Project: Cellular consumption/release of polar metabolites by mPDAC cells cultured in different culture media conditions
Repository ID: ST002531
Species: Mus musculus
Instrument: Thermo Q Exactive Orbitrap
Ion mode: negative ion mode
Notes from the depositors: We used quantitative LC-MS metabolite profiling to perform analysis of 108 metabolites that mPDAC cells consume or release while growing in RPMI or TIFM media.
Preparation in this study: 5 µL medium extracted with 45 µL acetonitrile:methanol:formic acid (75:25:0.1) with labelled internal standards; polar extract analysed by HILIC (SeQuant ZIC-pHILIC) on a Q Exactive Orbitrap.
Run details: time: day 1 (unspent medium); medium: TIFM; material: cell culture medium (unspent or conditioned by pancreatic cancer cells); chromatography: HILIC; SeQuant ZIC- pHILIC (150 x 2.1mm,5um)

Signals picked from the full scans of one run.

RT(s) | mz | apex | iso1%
554 | 168.838 | 1.4e5 | -
554 | 325.029 | 1.4e5 | -
554 | 222.048 | 1.3e5 | -
554 | 220.015 | 1.3e5 | -
554 | 282.036 | 1.3e5 | -
554 | 252.102 | 1.1e5 | -
554 | 396.987 | 9.5e4 | -
554 | 289.052 | 6.9e4 | -
554 | 234.058 | 5.4e4 | -
554 | 287.176 | 5.0e4 | -
554 | 152.924 | 4.4e4 | -
554 | 138.057 | 3.8e4 | -
554 | 85.188 | 3.7e4 | -
555 | 76.971 | 2.6e5 | -
555 | 260.982 | 1.7e5 | -
555 | 172.832 | 1.3e5 | -
555 | 201.804 | 9.4e4 | -
555 | 865.162 | 7.6e4 | -
555 | 159.537 | 5.5e4 | -
555 | 411.497 | 5.4e4 | -
555 | 113.226 | 3.5e4 | -
556 | 135.069 | 2.3e5 | -
557 | 170.835 | 2.4e5 | -
557 | 258.984 | 2.0e5 | -
557 | 395.100 | 1.7e5 | -
557 | 397.097 | 6.3e4 | -
557 | 668.708 | 4.5e4 | -
557 | 463.973 | 4.0e4 | -
557 | 108.137 | 3.2e4 | -
558 | 295.010 | 1.0e5 | -
558 | 255.824 | 7.8e4 | -
558 | 135.032 | 7.5e4 | -
558 | 174.830 | 5.3e4 | -
558 | 299.033 | 4.9e4 | -
558 | 215.070 | 3.9e4 | -
558 | 206.249 | 3.3e4 | -
558 | 94.204 | 2.7e4 | -
559 | 215.008 | 1.0e5 | -
559 | 118.042 | 8.9e4 | -
559 | 215.051 | 8.8e4 | -
559 | 215.058 | 8.6e4 | -
559 | 257.821 | 7.1e4 | -
559 | 215.014 | 6.7e4 | -
559 | 94.990 | 4.3e4 | -
559 | 74.222 | 2.4e4 | -
559 | 98.915 | 2.4e4 | -
559 | 115.960 | 2.3e4 | -
561 | 116.973 | 6.5e4 | -
561 | 176.011 | 5.9e4 | -
561 | 668.195 | 5.2e4 | -
561 | 463.682 | 3.9e4 | -
561 | 119.049 | 3.5e4 | -
561 | 203.058 | 3.4e4 | -
561 | 167.050 | 3.3e4 | -
561 | 138.004 | 3.2e4 | -
561 | 232.612 | 3.1e4 | -
561 | 113.812 | 2.1e4 | -
562 | 74.025 | 1.9e5 | -
562 | 190.041 | 8.0e4 | -
562 | 212.023 | 6.6e4 | -
562 | 401.120 | 5.1e4 | -
562 | 115.004 | 4.8e4 | -
562 | 137.992 | 4.1e4 | -
562 | 256.743 | 3.1e4 | -
562 | 94.969 | 2.8e4 | -
562 | 608.041 | 2.2e4 | -
563 | 523.366 | 2.6e4 | -
563 | 99.046 | 2.2e4 | -
563 | 463.652 | 2.0e4 | -
564 | 217.020 | 1.1e5 | -
564 | 176.046 | 4.6e4 | -
564 | 180.068 | 3.0e4 | -
564 | 196.061 | 2.4e4 | -
565 | 242.069 | 9.3e4 | -
565 | 188.022 | 7.1e4 | -
565 | 155.061 | 6.5e4 | -
565 | 306.103 | 4.3e4 | -
565 | 523.383 | 3.8e4 | -
565 | 188.421 | 3.1e4 | -
565 | 395.751 | 2.9e4 | -
565 | 171.068 | 2.5e4 | -
566 | 304.137 | 1.1e5 | -
566 | 214.076 | 5.1e4 | -
566 | 662.398 | 4.9e4 | -
566 | 553.715 | 4.4e4 | -
566 | 309.134 | 4.1e4 | -
566 | 190.019 | 3.6e4 | -
566 | 341.152 | 3.4e4 | -
568 | 292.075 | 1.4e5 | -
568 | 302.130 | 7.6e4 | -
568 | 197.097 | 4.3e4 | -
568 | 224.232 | 2.7e4 | -
568 | 81.046 | 2.6e4 | -
569 | 197.024 | 1.6e5 | -
569 | 159.080 | 6.0e4 | -
569 | 753.674 | 4.5e4 | -
569 | 294.072 | 4.0e4 | -
569 | 298.156 | 3.9e4 | -
569 | 77.970 | 3.2e4 | -
569 | 174.018 | 3.0e4 | -
569 | 241.074 | 2.8e4 | -
569 | 138.040 | 2.7e4 | -
569 | 98.797 | 2.0e4 | -
570 | 387.168 | 2.0e5 | -
570 | 166.040 | 1.4e5 | -
570 | 256.098 | 1.1e5 | -
570 | 109.240 | 2.0e4 | -
571 | 326.125 | 8.8e4 | -
571 | 134.037 | 8.8e4 | -
571 | 297.111 | 7.0e4 | -
571 | 226.051 | 6.5e4 | -
571 | 436.164 | 5.7e4 | -
571 | 379.149 | 5.4e4 | -
571 | 168.037 | 5.3e4 | -
571 | 242.082 | 4.1e4 | -
571 | 127.898 | 3.1e4 | -
571 | 638.239 | 2.5e4 | -
571 | 138.430 | 2.2e4 | -
571 | 130.846 | 2.0e4 | -
572 | 125.002 | 9.6e4 | -
572 | 230.022 | 7.4e4 | -
572 | 184.063 | 5.4e4 | -
572 | 199.002 | 4.3e4 | -
572 | 94.994 | 3.7e4 | -
572 | 232.615 | 2.4e4 | -
572 | 166.983 | 1.9e4 | -
574 | 261.134 | 2.5e5 | -
574 | 152.045 | 1.9e5 | -
574 | 268.098 | 1.3e5 | -
574 | 392.205 | 1.2e5 | -
574 | 423.939 | 1.0e5 | -
574 | 654.346 | 8.8e4 | -
574 | 214.046 | 6.1e4 | -
574 | 188.418 | 5.4e4 | -
574 | 545.256 | 5.3e4 | -
574 | 523.275 | 4.2e4 | -
574 | 572.269 | 3.9e4 | -
574 | 137.037 | 3.1e4 | -
574 | 256.238 | 3.1e4 | -
574 | 176.458 | 2.6e4 | -
574 | 411.494 | 2.4e4 | -
574 | 411.396 | 2.2e4 | -
574 | 116.000 | 2.2e4 | -
575 | 372.133 | 2.2e5 | -
575 | 131.060 | 1.8e5 | -
575 | 195.082 | 7.7e4 | -
575 | 676.330 | 5.7e4 | -
575 | 187.063 | 4.0e4 | -
575 | 282.094 | 3.8e4 | -
575 | 237.873 | 3.1e4 | -
575 | 85.208 | 2.4e4 | -
575 | 90.031 | 2.0e4 | -
576 | 316.148 | 1.3e5 | -
576 | 141.992 | 1.2e5 | -
576 | 130.068 | 1.0e5 | -
576 | 139.986 | 7.8e4 | -
576 | 462.101 | 6.2e4 | -
576 | 698.308 | 4.3e4 | -
576 | 215.067 | 4.1e4 | -
576 | 87.046 | 3.8e4 | -
576 | 122.026 | 2.7e4 | -
576 | 131.860 | 2.6e4 | -
576 | 93.443 | 2.4e4 | -
576 | 82.637 | 2.4e4 | -
576 | 271.344 | 2.4e4 | -
576 | 121.884 | 2.3e4 | -
576 | 167.056 | 2.3e4 | -
576 | 85.203 | 2.1e4 | -
576 | 71.795 | 2.1e4 | -
576 | 121.235 | 1.9e4 | -
577 | 268.106 | 1.6e5 | -
577 | 88.044 | 1.5e5 | -
577 | 276.105 | 9.4e4 | -
577 | 215.021 | 8.1e4 | -
577 | 204.058 | 7.5e4 | -
577 | 89.038 | 5.8e4 | -
577 | 358.109 | 3.6e4 | -
577 | 541.074 | 2.7e4 | -
577 | 217.018 | 2.6e4 | -
578 | 463.097 | 1.8e5 | 16
578 | 369.113 | 1.0e5 | -
578 | 212.067 | 7.3e4 | -
578 | 159.471 | 7.1e4 | -
578 | 136.053 | 6.1e4 | -
578 | 88.034 | 4.5e4 | -
578 | 865.163 | 4.3e4 | -
578 | 594.251 | 3.5e4 | -
578 | 242.424 | 2.4e4 | -
579 | 215.046 | 1.7e5 | -
579 | 332.110 | 6.6e4 | -
579 | 334.994 | 3.8e4 | -
579 | 753.663 | 3.0e4 | -
579 | 299.101 | 2.7e4 | -
579 | 90.972 | 2.6e4 | -
579 | 304.030 | 2.4e4 | -
581 | 149.056 | 1.2e5 | -
581 | 225.063 | 5.0e4 | -
581 | 73.030 | 4.4e4 | -
581 | 215.051 | 4.4e4 | -
581 | 129.057 | 4.2e4 | -
581 | 469.117 | 3.8e4 | -
581 | 135.046 | 3.7e4 | -
581 | 367.030 | 3.6e4 | -
581 | 221.014 | 2.4e4 | -
581 | 113.812 | 2.3e4 | -
581 | 753.737 | 2.0e4 | -
582 | 105.039 | 2.0e5 | -
582 | 194.048 | 1.3e5 | -
582 | 248.074 | 1.2e5 | -
582 | 553.193 | 1.2e5 | -
582 | 360.014 | 8.2e4 | -
582 | 75.009 | 7.0e4 | -
582 | 417.191 | 6.2e4 | -
582 | 83.014 | 5.0e4 | -
582 | 552.195 | 3.7e4 | -
582 | 438.988 | 3.1e4 | -
582 | 245.030 | 2.6e4 | -
582 | 164.985 | 2.6e4 | -
582 | 165.042 | 2.6e4 | -
582 | 290.140 | 2.4e4 | -
582 | 185.966 | 2.1e4 | -
582 | 74.994 | 2.0e4 | -
583 | 123.049 | 2.1e5 | -
583 | 87.009 | 1.9e5 | -
583 | 222.064 | 1.7e5 | -
583 | 96.010 | 1.0e5 | -
583 | 138.971 | 9.8e4 | -
583 | 546.176 | 9.6e4 | -
583 | 264.075 | 8.1e4 | -
583 | 215.063 | 7.7e4 | -
583 | 116.929 | 7.5e4 | -
583 | 239.025 | 7.1e4 | -
583 | 201.040 | 6.6e4 | -
583 | 637.874 | 6.1e4 | -
583 | 445.086 | 6.1e4 | -
583 | 289.052 | 6.0e4 | -
583 | 166.064 | 5.6e4 | -
583 | 526.122 | 5.1e4 | -
583 | 275.120 | 5.1e4 | -
583 | 184.075 | 4.8e4 | -
583 | 385.119 | 3.9e4 | -
583 | 381.104 | 3.8e4 | -
583 | 153.018 | 3.6e4 | -
583 | 257.036 | 3.6e4 | -
583 | 159.031 | 2.7e4 | -
583 | 876.379 | 2.6e4 | -
583 | 99.010 | 2.6e4 | -
583 | 261.075 | 2.6e4 | -
583 | 228.084 | 2.5e4 | -
583 | 98.831 | 2.4e4 | -
583 | 103.005 | 2.2e4 | -
584 | 331.148 | 2.6e5 | -
584 | 85.030 | 2.2e5 | -
584 | 125.025 | 1.1e5 | -
584 | 141.018 | 1.0e5 | -
584 | 284.065 | 8.4e4 | -
584 | 277.061 | 5.2e4 | -
584 | 189.079 | 3.8e4 | -
584 | 99.046 | 2.5e4 | -
584 | 179.036 | 2.2e4 | -
584 | 137.026 | 2.2e4 | -
585 | 79.958 | 1.4e5 | -
585 | 124.003 | 1.2e5 | -
585 | 356.092 | 1.1e5 | -
585 | 243.057 | 7.4e4 | -
585 | 235.955 | 4.4e4 | -
585 | 140.073 | 4.4e4 | -
585 | 211.075 | 4.1e4 | -
585 | 278.984 | 3.6e4 | -
585 | 313.115 | 3.6e4 | -
585 | 115.992 | 2.9e4 | -
585 | 97.030 | 2.6e4 | -
587 | 124.003 | 2.2e5 | -
587 | 288.078 | 1.0e5 | -
587 | 319.030 | 8.3e4 | -
587 | 668.198 | 4.1e4 | -
587 | 297.078 | 3.7e4 | -
587 | 125.901 | 3.7e4 | -
587 | 408.047 | 3.6e4 | -
587 | 329.141 | 3.4e4 | -
587 | 172.062 | 2.7e4 | -
587 | 177.042 | 2.5e4 | -
587 | 158.589 | 2.4e4 | -
587 | 74.232 | 2.2e4 | -
587 | 90.447 | 1.9e4 | -
588 | 292.061 | 1.4e5 | -
588 | 123.903 | 1.1e5 | -
588 | 382.051 | 5.5e4 | -
588 | 336.165 | 4.6e4 | -
588 | 104.004 | 2.8e4 | -
588 | 464.287 | 2.8e4 | -
588 | 154.089 | 2.6e4 | -
588 | 173.091 | 2.2e4 | -
588 | 121.235 | 1.9e4 | -
589 | 132.069 | 1.3e5 | -
589 | 167.045 | 1.0e5 | -
589 | 127.008 | 7.0e4 | -
589 | 637.888 | 6.5e4 | -
589 | 418.004 | 4.2e4 | -
589 | 291.133 | 4.1e4 | -
589 | 238.130 | 3.6e4 | -
589 | 421.008 | 2.7e4 | -
589 | 140.835 | 2.2e4 | -
590 | 396.022 | 5.9e4 | -
590 | 229.046 | 4.1e4 | -
590 | 174.956 | 4.0e4 | -
590 | 114.057 | 3.8e4 | -
590 | 492.124 | 3.1e4 | -
590 | 216.297 | 2.8e4 | -
590 | 85.210 | 2.4e4 | -
590 | 237.871 | 2.3e4 | -
591 | 149.076 | 1.8e5 | -
591 | 683.181 | 1.6e5 | -
591 | 146.060 | 1.3e5 | -
591 | 178.074 | 1.2e5 | -
591 | 306.078 | 6.6e4 | -
591 | 123.988 | 6.5e4 | -
591 | 124.028 | 6.3e4 | -
591 | 107.226 | 4.1e4 | -
591 | 121.030 | 4.0e4 | -
591 | 111.021 | 3.6e4 | -
591 | 98.836 | 2.5e4 | -
591 | 115.998 | 2.4e4 | -
591 | 205.874 | 2.3e4 | -
591 | 96.132 | 2.1e4 | -
591 | 261.072 | 2.1e4 | -
591 | 81.553 | 2.1e4 | -
591 | 88.772 | 2.0e4 | -
592 | 123.995 | 1.2e5 | -
592 | 275.095 | 1.2e5 | -
592 | 115.004 | 9.6e4 | -
592 | 273.082 | 8.8e4 | -
592 | 201.073 | 5.6e4 | -
592 | 521.037 | 5.4e4 | -
592 | 662.389 | 3.2e4 | -
592 | 374.039 | 3.2e4 | -
592 | 271.321 | 3.0e4 | -
592 | 555.109 | 2.9e4 | -
592 | 160.063 | 2.7e4 | -
592 | 85.251 | 2.5e4 | -
592 | 798.519 | 2.4e4 | -
592 | 159.068 | 2.4e4 | -
592 | 169.819 | 2.2e4 | -
592 | 85.214 | 2.2e4 | -
592 | 87.592 | 2.1e4 | -
592 | 85.206 | 2.0e4 | -
594 | 502.059 | 1.4e5 | -
594 | 108.013 | 1.2e5 | -
594 | 423.941 | 7.8e4 | -
594 | 207.991 | 6.8e4 | -
594 | 313.097 | 6.4e4 | -
594 | 192.020 | 6.3e4 | -
594 | 749.089 | 4.8e4 | -
594 | 80.966 | 4.7e4 | -
594 | 111.948 | 4.6e4 | -
594 | 159.415 | 4.1e4 | -
594 | 188.106 | 4.0e4 | -
594 | 377.043 | 3.6e4 | -
594 | 272.074 | 3.3e4 | -
594 | 278.099 | 3.3e4 | -
594 | 126.015 | 3.2e4 | -
594 | 109.042 | 2.7e4 | -
594 | 109.795 | 2.4e4 | -
594 | 157.125 | 2.2e4 | -
595 | 499.055 | 1.6e5 | -
595 | 124.021 | 1.6e5 | -
595 | 127.062 | 1.5e5 | -
595 | 123.992 | 1.0e5 | -
595 | 123.989 | 9.0e4 | -
595 | 624.072 | 8.0e4 | -
595 | 119.018 | 6.4e4 | -
595 | 865.173 | 4.9e4 | -
595 | 646.054 | 4.3e4 | -
595 | 151.077 | 4.0e4 | -
595 | 629.072 | 3.9e4 | -
595 | 774.075 | 3.4e4 | -
595 | 159.532 | 3.4e4 | -
595 | 142.052 | 2.9e4 | -
595 | 638.230 | 2.4e4 | -
595 | 121.884 | 2.3e4 | -
595 | 227.529 | 2.1e4 | -
596 | 125.008 | 2.5e5 | -
596 | 128.011 | 1.3e5 | -
596 | 125.005 | 1.2e5 | -
596 | 254.024 | 7.6e4 | -
596 | 877.108 | 6.9e4 | -
596 | 630.079 | 4.8e4 | -
596 | 126.998 | 2.5e4 | -
596 | 74.223 | 2.4e4 | -
596 | 88.799 | 2.3e4 | -
596 | 78.090 | 2.3e4 | -
596 | 753.726 | 2.2e4 | -
596 | 176.458 | 2.1e4 | -
596 | 97.989 | 2.1e4 | -
597 | 164.001 | 1.9e5 | -
597 | 255.032 | 1.3e5 | -
597 | 627.077 | 1.0e5 | -
597 | 85.013 | 9.1e4 | -
597 | 115.005 | 7.8e4 | -
597 | 423.982 | 7.0e4 | -
